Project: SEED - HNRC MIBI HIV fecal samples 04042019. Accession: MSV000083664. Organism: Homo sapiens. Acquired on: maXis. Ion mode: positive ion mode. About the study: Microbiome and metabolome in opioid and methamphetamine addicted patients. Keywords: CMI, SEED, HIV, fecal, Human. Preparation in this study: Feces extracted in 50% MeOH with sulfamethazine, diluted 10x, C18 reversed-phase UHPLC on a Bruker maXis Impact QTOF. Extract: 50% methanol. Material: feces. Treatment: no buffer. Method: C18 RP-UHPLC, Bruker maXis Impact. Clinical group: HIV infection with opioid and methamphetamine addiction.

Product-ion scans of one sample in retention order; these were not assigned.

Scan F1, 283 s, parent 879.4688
465.2163 <1>
507.2379 <2>
508.2443 <4>
631.3146 <59>
632.3166 <24>
633.3187 <6>
755.3857 <3>
756.3909 <2>
879.4674 <100>

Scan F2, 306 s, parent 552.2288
121.1007 <3>
133.1009 <4>
147.1142 <4>
161.1301 <4>
163.1478 <5>
201.1628 <6>
215.1778 <4>
395.2244 <73>
396.2290 <21>
413.2346 <73>
414.2428 <17>
431.2487 <21>
432.2484 <6>
449.2592 <4>
493.1932 <100>
494.1946 <23>
495.1947 <10>
511.2022 <91>
512.2076 <25>
513.1941 <7>
529.2123 <30>
530.2155 <10>

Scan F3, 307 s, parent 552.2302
147.1133 <4>
215.1790 <4>
357.2809 <6>
395.2257 <86>
396.2293 <24>
397.2310 <4>
413.2355 <93>
414.2373 <29>
415.2416 <5>
431.2462 <24>
432.2538 <4>
449.2620 <4>
493.1922 <100>
494.1949 <32>
495.1918 <9>
511.2029 <97>
512.2056 <32>
513.2040 <11>
529.2138 <62>
530.2167 <22>
531.2170 <8>
547.2233 <12>

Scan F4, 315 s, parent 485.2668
85.0290 <2>
102.0874 <2>
103.0375 <5>
126.0210 <3>
147.1156 <2>
162.1108 <100>
163.1124 <10>
324.1596 <5>
340.2683 <2>
342.1743 <2>
426.1933 <12>
427.1974 <3>
464.2859 <4>

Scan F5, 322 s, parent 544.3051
162.1105 <100>
163.1135 <11>
341.1879 <4>
383.1997 <3>
485.2301 <10>
486.2314 <2>
541.1296 <9>
542.1304 <3>

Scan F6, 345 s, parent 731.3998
731.3965 <100>
731.4825 <4>

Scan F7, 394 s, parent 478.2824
95.0835 <3>
165.0875 <16>
205.1194 <3>
231.1364 <4>
475.2747 <4>
475.7785 <10>
478.2796 <100>

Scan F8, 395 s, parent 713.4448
713.3003 <1>
713.4459 <100>

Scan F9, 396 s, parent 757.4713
757.2968 <1>
757.4722 <100>

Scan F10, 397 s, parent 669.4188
622.0327 <4>
647.2635 <4>
669.4214 <100>

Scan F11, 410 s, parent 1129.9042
149.1303 <3>
163.1463 <3>
169.1202 <2>
177.1622 <3>
191.1776 <2>
195.1361 <3>
209.1515 <3>
223.1666 <3>
245.2247 <2>
249.1832 <3>
263.1990 <3>
323.2726 <4>
341.2827 <14>
342.2860 <3>
359.2932 <100>
360.2966 <27>
361.3000 <3>

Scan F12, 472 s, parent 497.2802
325.2028 <6>
385.1486 <6>
441.2151 <27>
442.2159 <6>
497.2794 <100>

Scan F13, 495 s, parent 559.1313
207.0274 <2>
223.0552 <1>
225.0556 <2>
227.0376 <2>
268.0029 <1>
281.0483 <2>
284.0380 <1>
285.0071 <1>
287.0041 <1>
299.0603 <1>
300.0559 <1>
356.0656 <1>
357.0655 <5>
559.1307 <100>

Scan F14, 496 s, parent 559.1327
225.0568 <4>
559.1306 <100>

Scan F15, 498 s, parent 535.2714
128.9504 <3>
242.8466 <2>
266.9975 <5>
282.2647 <2>
285.0060 <2>
299.0602 <3>
299.3023 <2>
355.0692 <7>
356.0650 <2>
433.2006 <2>
434.2431 <3>
435.2521 <6>
447.2127 <7>
448.2228 <2>
461.2473 <2>
506.2361 <3>
507.2755 <11>
508.2785 <3>
535.2692 <100>

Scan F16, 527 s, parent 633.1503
147.0628 <1>
223.0639 <2>
225.0603 <1>
266.9936 <1>
267.9969 <1>
268.9974 <1>
285.0135 <1>
287.0014 <1>
301.0557 <1>
341.0161 <1>
343.0158 <2>
355.0630 <1>
356.0717 <2>
357.0680 <5>
358.0688 <1>
359.0671 <1>
361.0254 <1>
371.1037 <1>
373.1001 <1>
430.0822 <1>
431.0840 <2>
633.1498 <100>

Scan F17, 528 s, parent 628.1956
73.0450 <7>
149.0420 <5>
207.0294 <13>
223.0629 <53>
224.0634 <14>
225.0432 <20>
266.9967 <25>
268.9955 <6>
281.0500 <32>
285.0089 <30>
299.0614 <31>
300.0623 <10>
341.0176 <13>
355.0691 <100>
356.0701 <44>
357.0685 <20>
358.0665 <6>
359.0291 <15>
371.0989 <17>
372.1003 <9>
373.0948 <6>
429.0865 <8>

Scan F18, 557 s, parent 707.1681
73.0460 <1>
80.9457 <1>
184.8864 <2>
196.8646 <1>
223.0564 <1>
225.0424 <1>
283.0440 <1>
285.0102 <1>
287.0052 <1>
299.0611 <1>
300.0641 <1>
301.0627 <1>
342.0178 <1>
355.0687 <3>
356.0612 <1>
357.0664 <1>
358.0676 <1>
359.0326 <1>
373.0987 <1>
427.3324 <1>
431.0861 <1>
707.1693 <100>

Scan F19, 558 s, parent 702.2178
184.8875 <23>
223.0630 <22>
225.0448 <12>
281.0524 <12>
282.0503 <12>
285.0102 <38>
299.0544 <22>
301.0555 <18>
341.0150 <29>
342.0155 <12>
355.0689 <100>
356.0697 <53>
357.0675 <29>
359.0292 <35>
371.1029 <16>
429.0882 <19>

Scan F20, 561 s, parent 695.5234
190.8985 <2>
242.8436 <2>
284.8154 <4>
395.2463 <3>
412.2823 <2>
693.5087 <3>
695.5239 <100>

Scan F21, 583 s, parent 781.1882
80.9469 <1>
174.9365 <1>
184.8886 <1>
223.0639 <1>
224.0654 <1>
225.0454 <1>
266.9998 <1>
281.0468 <1>
282.0490 <1>
283.0580 <1>
284.8123 <1>
287.0072 <1>
299.0529 <1>
341.0121 <1>
342.0258 <1>
342.7757 <1>
355.0693 <4>
356.0722 <2>
357.0646 <4>
358.0685 <1>
360.0334 <1>
781.1877 <100>

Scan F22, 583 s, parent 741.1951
147.0641 <49>
149.0429 <49>
167.0534 <21>
207.0319 <17>
221.0817 <24>
225.0399 <14>
239.0929 <25>
281.0498 <94>
282.0516 <27>
283.0456 <15>
299.0597 <100>
300.0588 <31>
301.0585 <20>
326.9668 <19>
341.0173 <54>
344.9753 <20>
355.0680 <36>
356.0661 <22>
359.0282 <50>
360.0273 <19>
415.0343 <37>
416.0393 <22>

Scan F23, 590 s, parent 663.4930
128.0307 <2>
226.9510 <2>
284.8139 <4>
334.2423 <2>
403.2549 <3>
421.2654 <13>
422.2693 <3>
576.4577 <12>
577.4601 <3>
646.4818 <3>
663.4932 <100>

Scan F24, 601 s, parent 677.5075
80.9454 <3>
184.8847 <3>
216.9205 <3>
342.7744 <6>
348.2524 <3>
435.2827 <12>
436.2897 <5>
590.4747 <15>
591.4710 <5>
659.4949 <4>
677.5099 <100>

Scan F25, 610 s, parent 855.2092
190.8994 <3>
216.9235 <4>
223.0625 <3>
226.9477 <3>
281.0491 <4>
284.8147 <3>
299.0595 <4>
300.0586 <3>
341.0199 <4>
342.0273 <3>
343.0137 <3>
355.0722 <14>
356.0666 <4>
357.0655 <5>
359.0234 <4>
361.0220 <2>
371.1017 <4>
372.1031 <5>
400.7309 <3>
853.3208 <3>
853.5710 <4>
855.2094 <100>

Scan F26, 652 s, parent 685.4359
90.9745 <1>
158.9638 <1>
216.9191 <1>
226.9505 <1>
685.4367 <100>

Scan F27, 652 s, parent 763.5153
101.0686 <100>
158.9608 <10>
216.9224 <8>
218.9170 <9>
226.9490 <24>
701.5097 <5>
706.1541 <5>
707.1311 <5>
743.5145 <6>

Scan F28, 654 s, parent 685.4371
685.4371 <100>

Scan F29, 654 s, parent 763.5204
98.0685 <3>
101.0693 <100>
102.0706 <4>
158.9611 <3>
216.9206 <6>
226.9511 <12>
352.8940 <3>
608.4099 <2>
743.2565 <3>
743.5010 <2>
